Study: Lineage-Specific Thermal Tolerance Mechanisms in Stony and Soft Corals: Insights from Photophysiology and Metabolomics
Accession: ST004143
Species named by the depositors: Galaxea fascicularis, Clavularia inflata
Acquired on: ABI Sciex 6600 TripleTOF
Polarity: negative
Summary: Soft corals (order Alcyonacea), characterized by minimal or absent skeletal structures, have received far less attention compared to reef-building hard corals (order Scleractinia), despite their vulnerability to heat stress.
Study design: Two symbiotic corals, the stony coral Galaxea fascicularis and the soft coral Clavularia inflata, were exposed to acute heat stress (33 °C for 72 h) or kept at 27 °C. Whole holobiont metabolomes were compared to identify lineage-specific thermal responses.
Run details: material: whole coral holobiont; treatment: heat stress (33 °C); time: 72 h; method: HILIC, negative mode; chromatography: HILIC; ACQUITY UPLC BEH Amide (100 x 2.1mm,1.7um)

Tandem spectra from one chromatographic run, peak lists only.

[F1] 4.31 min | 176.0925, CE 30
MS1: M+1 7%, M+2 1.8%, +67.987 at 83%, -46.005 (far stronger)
peakList <- data.frame(Mz = c(59.0146),
  intensity = c(100))

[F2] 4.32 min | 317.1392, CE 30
peakList <- data.frame(Mz = c(59.0171, 130.0896, 159.0166, 170.0554, 173.0163, 174.9982, 212.0238, 217.0038, 238.9744),
  intensity = c(73, 66, 100, 32, 40, 12, 9, 54, 28))

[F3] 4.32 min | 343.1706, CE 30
peakList <- data.frame(Mz = c(59.0143, 130.0809, 130.0903, 157.0387, 201.0248, 283.2624),
  intensity = c(30, 7, 21, 15, 100, 25))

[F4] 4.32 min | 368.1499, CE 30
peakList <- data.frame(Mz = c(171.1003, 214.0505),
  intensity = c(100, 5))

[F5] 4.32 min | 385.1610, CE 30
peakList <- data.frame(Mz = c(59.0150, 119.0341, 147.0365, 164.0719),
  intensity = c(13, 4, 15, 100))

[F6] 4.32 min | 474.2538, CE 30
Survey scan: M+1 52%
peakList <- data.frame(Mz = c(430.2203, 474.2561),
  intensity = c(32, 100))

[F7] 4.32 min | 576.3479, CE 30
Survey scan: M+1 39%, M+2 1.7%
peakList <- data.frame(Mz = c(250.1338, 558.3363, 576.3478),
  intensity = c(11, 13, 100))

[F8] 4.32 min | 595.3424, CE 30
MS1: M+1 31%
peakList <- data.frame(Mz = c(595.3039, 595.3345, 595.3558),
  intensity = c(20, 80, 100))

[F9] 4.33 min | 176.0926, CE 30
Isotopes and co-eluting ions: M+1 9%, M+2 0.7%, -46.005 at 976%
peakList <- data.frame(Mz = c(59.0147),
  intensity = c(100))

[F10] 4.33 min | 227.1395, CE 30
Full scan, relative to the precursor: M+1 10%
peakList <- data.frame(Mz = c(114.0611, 130.0913, 131.0893),
  intensity = c(85, 72, 100))

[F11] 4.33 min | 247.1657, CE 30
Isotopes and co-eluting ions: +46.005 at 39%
peakList <- data.frame(Mz = c(130.0880),
  intensity = c(100))

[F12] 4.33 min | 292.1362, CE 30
peakList <- data.frame(Mz = c(59.0186, 130.0876),
  intensity = c(7, 100))
